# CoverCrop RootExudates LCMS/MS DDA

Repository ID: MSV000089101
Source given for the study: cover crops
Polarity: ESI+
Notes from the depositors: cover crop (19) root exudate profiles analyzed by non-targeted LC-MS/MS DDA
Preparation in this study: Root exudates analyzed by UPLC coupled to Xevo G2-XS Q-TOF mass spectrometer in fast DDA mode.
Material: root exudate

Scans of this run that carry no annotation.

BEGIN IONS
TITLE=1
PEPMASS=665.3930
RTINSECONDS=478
129.0568 3
169.0780 3
201.0971 3
207.0789 6
213.1127 4
229.0478 3
233.7515 3
291.2035 4
292.1965 5
353.1985 3
363.1358 3
436.2230 5
450.7557 3
455.0957 4
466.0101 3
539.3538 6
552.2636 3
586.3157 3
603.1490 3
621.3708 4
638.3591 6
665.3989 100
END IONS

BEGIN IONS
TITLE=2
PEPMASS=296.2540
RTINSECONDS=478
67.0573 16
69.0699 15
81.0713 22
95.0846 16
109.0981 13
135.0860 10
149.1322 16
159.1201 22
163.1127 8
177.1269 62
177.1371 15
187.1089 19
187.1628 10
205.1230 22
205.1322 12
214.2164 100
214.2287 13
215.2229 17
244.1767 9
255.0993 10
278.1961 11
279.3009 13
END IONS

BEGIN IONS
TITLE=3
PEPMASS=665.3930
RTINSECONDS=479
179.0336 41
179.0762 41
265.0952 43
265.1059 80
291.2044 37
353.1735 34
358.1129 100
388.2973 43
415.1115 36
419.1533 50
455.1254 34
477.2332 37
544.3161 39
550.8408 96
572.4095 49
591.3009 39
608.4219 37
617.6024 71
617.7438 51
620.3035 43
632.3190 37
648.3739 63
END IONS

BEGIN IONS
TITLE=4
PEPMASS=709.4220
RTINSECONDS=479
220.0589 42
270.1104 53
294.2460 64
329.2550 63
341.0154 44
355.1879 56
409.1591 53
409.2665 49
421.2188 64
430.8151 51
487.7058 81
499.2605 44
503.6638 100
522.1194 54
560.4025 61
565.7445 49
570.0225 64
571.2516 51
584.1118 66
616.3378 46
622.6896 95
655.2084 59
END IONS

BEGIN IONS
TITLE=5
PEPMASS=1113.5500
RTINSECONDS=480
283.1829 100
445.2668 58
601.1368 61
707.1046 85
782.2618 61
818.3987 61
818.5510 82
958.3177 64
966.4656 55
966.5167 55
969.7793 61
977.3276 61
984.6883 73
1014.4794 70
1030.9219 55
1033.6129 55
1056.3458 91
1069.2579 64
1077.4713 64
1093.0978 82
1096.2478 61
1097.2910 61
END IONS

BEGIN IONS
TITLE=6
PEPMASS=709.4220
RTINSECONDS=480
133.0882 100
161.0833 52
242.1654 96
261.1467 48
341.1633 80
399.1101 48
399.2245 48
412.2222 48
437.2055 66
510.0379 48
526.0483 58
565.2239 90
571.8069 58
597.3447 48
603.3732 62
621.8505 52
623.1183 76
628.0734 54
635.7889 56
663.4002 84
674.4967 58
692.3603 100
END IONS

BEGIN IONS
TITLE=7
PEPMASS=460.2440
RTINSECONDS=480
91.0546 4
103.0551 5
112.0473 6
114.0890 3
119.0859 100
120.0909 14
135.0797 29
168.1380 4
233.0726 3
242.2032 4
245.9544 7
317.1760 4
344.2618 3
377.1444 3
379.1277 4
379.7720 4
380.1125 5
399.2474 4
406.1106 3
418.2292 4
419.1927 5
423.2657 3
END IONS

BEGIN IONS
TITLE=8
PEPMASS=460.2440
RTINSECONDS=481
105.0726 11
117.0728 4
119.0866 100
120.0924 11
135.0705 9
135.0842 30
147.0682 4
149.0228 6
149.0318 7
191.1865 5
207.0808 5
291.1973 6
294.2419 5
322.1966 4
327.1484 15
337.0822 6
362.1017 7
378.1324 6
379.1804 7
414.2799 4
417.2643 6
444.2507 6
END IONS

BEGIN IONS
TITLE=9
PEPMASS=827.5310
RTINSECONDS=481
99.0837 3
207.0661 1
207.0769 2
227.0936 2
229.1557 1
317.0028 1
366.1000 1
397.4560 2
403.1833 2
414.1843 2
437.1936 5
438.2000 5
449.0490 1
460.2429 1
464.2631 3
512.1781 1
622.7301 1
626.9893 2
710.6702 2
777.4699 2
811.4367 1
827.5344 100
END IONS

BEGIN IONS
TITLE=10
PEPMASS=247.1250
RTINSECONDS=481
91.0556 21
111.0497 21
115.0536 13
119.0934 13
124.0231 12
124.0865 100
124.0936 54
124.9949 13
125.0757 13
143.0834 25
145.1026 20
148.0831 13
148.0889 20
161.0468 12
166.1194 18
181.0572 15
189.1685 41
204.1762 12
205.9545 37
231.0665 13
231.1840 23
232.0895 16
END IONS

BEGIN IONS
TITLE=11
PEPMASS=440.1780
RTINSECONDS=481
114.0968 71
167.0699 52
167.0835 45
178.1274 41
199.1412 56
237.1337 41
245.0537 38
265.1410 58
265.1539 47
268.0835 53
301.0662 100
304.1715 42
313.1824 41
353.0160 39
354.0179 62
365.2032 41
367.2927 39
378.2250 39
381.2163 55
383.1109 42
399.1475 64
399.2364 77
END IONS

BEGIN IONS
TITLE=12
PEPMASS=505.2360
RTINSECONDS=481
105.0338 30
153.1373 36
209.1173 27
213.1402 27
239.1066 73
260.0515 100
265.1609 32
269.1622 26
273.1165 26
277.0674 33
279.1016 49
290.1034 28
300.1534 33
362.1971 36
371.0343 47
371.0549 51
380.1291 38
386.2930 27
411.2228 59
448.1953 27
462.1400 42
470.2898 27
END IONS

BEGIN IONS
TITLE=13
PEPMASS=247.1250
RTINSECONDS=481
95.0520 23
105.0761 53
107.0649 22
119.0892 16
120.0857 14
121.0892 13
124.0844 100
124.0916 79
129.0714 42
135.1074 12
136.0855 20
143.0284 13
143.0850 14
146.1024 17
149.0234 20
183.1135 13
186.1428 16
190.1316 15
207.0355 25
207.0877 22
227.0784 21
233.1293 23
END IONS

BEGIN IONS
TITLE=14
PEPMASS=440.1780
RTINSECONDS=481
149.0272 55
149.0971 33
182.0827 35
186.0458 45
229.1091 36
251.1217 51
271.2225 77
290.1873 49
301.0558 58
315.1624 39
335.7285 58
341.2024 38
353.0011 39
355.1541 100
359.2168 51
377.1968 35
381.2027 42
399.1614 67
399.2255 89
400.1442 38
423.3489 36
440.1780 41
END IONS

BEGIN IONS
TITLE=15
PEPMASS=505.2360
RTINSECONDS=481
109.1069 38
224.1019 48
238.1625 35
242.0283 43
259.2051 35
271.0924 35
294.1581 58
309.1330 39
316.1905 57
334.2278 43
351.0725 45
355.1837 38
370.2498 52
381.1534 36
386.1991 54
407.2420 57
446.2783 59
447.2382 55
465.2001 41
477.2665 86
488.1865 57
489.2438 100
END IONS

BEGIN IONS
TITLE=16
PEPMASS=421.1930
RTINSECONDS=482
59.0537 30
112.1078 40
121.1053 38
135.1240 83
197.1206 39
241.1295 32
258.1180 31
265.1173 31
287.1475 100
291.0895 29
321.2415 30
329.2532 28
338.9963 34
351.1511 54
356.2421 32
376.2397 28
377.2288 27
380.2617 36
381.1671 53
381.1976 43
393.2275 68
403.1235 32
END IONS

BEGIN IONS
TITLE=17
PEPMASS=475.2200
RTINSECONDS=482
175.0287 27
181.0570 44
199.0939 30
208.0879 32
229.1333 38
252.1964 48
287.0970 78
287.1073 31
315.0169 29
318.1883 31
348.1775 28
367.2386 36
375.1451 40
383.2656 30
393.1399 75
394.1482 50
411.2473 37
413.1689 36
418.2094 30
435.1015 100
458.2254 45
472.2150 27
END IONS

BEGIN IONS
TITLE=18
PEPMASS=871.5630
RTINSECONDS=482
215.0802 3
312.1532 2
343.1518 2
410.1197 3
441.0930 2
443.9991 3
450.2224 2
523.2595 2
540.0637 3
556.2935 3
569.2625 3
600.2202 2
639.3240 2
684.2130 2
695.3509 2
709.6810 3
736.6952 2
747.7482 2
755.2994 2
774.8182 2
807.3834 2
871.5583 100
END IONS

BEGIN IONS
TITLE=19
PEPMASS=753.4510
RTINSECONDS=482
149.0197 52
253.1398 57
257.1561 81
323.1542 100
353.1877 83
411.7343 55
453.1487 71
456.1573 83
457.7128 62
476.3999 60
490.5780 62
512.3120 67
544.1202 62
592.4087 60
603.2950 64
613.0394 62
635.2016 62
718.3928 60
731.2467 64
733.3704 67
735.0424 69
737.3915 67
END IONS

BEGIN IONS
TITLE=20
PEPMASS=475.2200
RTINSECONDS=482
108.0850 23
121.0618 25
196.1380 25
229.0324 22
247.1093 56
267.1276 25
268.1810 36
272.0582 29
313.0883 29
318.1394 26
345.1654 41
348.1890 37
353.0711 37
359.1566 29
380.2461 25
393.1488 100
393.2899 60
434.1664 38
435.1002 56
435.1977 37
441.1931 23
447.7675 94
END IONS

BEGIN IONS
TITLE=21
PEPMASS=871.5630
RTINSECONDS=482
314.2272 2
349.1992 2
411.1926 3
438.1899 3
484.0591 6
623.9200 3
663.0574 2
697.0262 3
739.4560 3
741.9248 2
768.8479 3
770.0361 6
787.9277 3
790.5669 2
794.3980 17
813.2767 3
825.1697 3
832.1018 3
858.3798 3
867.3193 3
868.4241 10
871.5532 100
END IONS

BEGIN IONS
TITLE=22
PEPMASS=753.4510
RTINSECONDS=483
117.0979 2
182.0935 1
262.1283 3
323.1597 1
365.2778 2
400.2831 1
411.2029 1
411.2278 3
434.2033 1
443.1930 2
455.2468 3
473.1674 2
508.3895 2
593.3135 2
607.0939 4
660.9130 3
681.1593 2
711.7610 2
712.9899 2
736.3293 1
736.4060 4
753.4576 100
END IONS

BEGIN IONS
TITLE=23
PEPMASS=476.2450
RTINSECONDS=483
112.1220 38
205.1283 32
213.1031 100
221.9174 66
246.1879 44
276.1696 40
287.1011 36
315.1855 33
316.1300 33
318.1754 38
330.1183 34
349.2070 42
360.1566 48
363.2373 33
388.2017 45
390.2892 48
435.1148 36
436.1189 40
437.1907 100
441.1782 38
441.2026 33
442.2112 33
END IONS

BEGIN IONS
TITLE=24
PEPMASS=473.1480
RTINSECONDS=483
89.0634 66
126.0946 39
159.1173 35
173.0869 35
203.0610 58
215.0671 35
217.9934 35
271.0486 43
296.1699 47
297.0743 54
297.1117 41
298.1854 100
308.8955 37
317.1917 37
345.2001 63
346.1876 75
353.1557 38
361.1870 43
371.1080 34
374.2793 34
413.1483 57
444.3007 70
END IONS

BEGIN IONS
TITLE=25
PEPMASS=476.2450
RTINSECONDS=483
89.0639 11
149.0990 8
187.1168 8
205.1307 16
219.1300 8
227.1752 10
273.0602 10
273.1987 17
299.1752 8
301.1116 8
311.2103 10
333.1188 8
343.1291 22
369.1709 9
375.1768 8
381.1734 9
395.1402 8
395.1640 9
435.2619 8
437.1950 29
441.1835 19
476.2490 100
END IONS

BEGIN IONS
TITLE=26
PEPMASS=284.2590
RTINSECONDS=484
88.0750 25
93.0762 47
109.1028 21
119.0827 21
121.0701 85
142.0931 17
145.0694 17
145.1017 30
149.0420 22
169.0747 22
169.2160 18
183.1241 43
199.1422 31
212.0982 21
227.1656 25
254.0815 21
255.1805 17
256.2090 20
266.1869 100
267.1986 19
268.0410 39
268.2648 33
END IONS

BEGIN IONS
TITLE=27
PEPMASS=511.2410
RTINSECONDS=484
82.0744 6
87.0431 6
141.0657 9
141.0990 8
147.0662 5
149.0247 6
181.1351 7
201.0912 34
209.1195 25
210.1153 7
210.1320 8
237.1119 100
264.1819 5
291.1532 7
293.1833 8
340.3068 6
355.0913 12
371.2037 6
417.1280 6
467.1802 7
470.3075 6
475.2428 7
END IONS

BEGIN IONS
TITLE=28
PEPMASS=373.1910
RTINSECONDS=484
111.1180 41
136.0836 20
149.0224 32
161.0996 55
166.1337 36
183.9202 24
240.2721 24
246.1963 51
255.2258 60
255.2390 79
266.9877 38
267.0001 100
268.9988 25
269.2799 63
270.2719 37
274.1962 26
282.2839 34
290.1570 24
310.2995 29
332.1936 29
332.2168 30
355.1924 35
END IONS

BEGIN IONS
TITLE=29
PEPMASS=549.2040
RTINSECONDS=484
95.0896 31
201.1626 20
255.2155 20
256.1876 19
260.0404 40
340.1684 22
365.1517 50
385.2448 27
403.1512 20
430.0345 26
435.1994 26
438.2508 25
446.1174 22
450.2444 37
481.2215 34
491.7463 36
492.2846 20
521.3088 25
531.3514 31
532.3190 23
541.8149 23
549.2070 100
END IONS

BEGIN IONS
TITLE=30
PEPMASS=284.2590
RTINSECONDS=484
88.0736 35
88.0778 39
121.1066 30
123.0790 16
169.0991 36
170.0696 17
172.1196 23
173.1400 38
175.1545 44
182.0690 17
182.1092 35
187.0772 15
189.0937 17
227.1173 20
227.1660 17
229.1161 23
240.0797 17
243.1832 28
255.1327 23
265.1539 30
266.1894 100
268.1284 30
END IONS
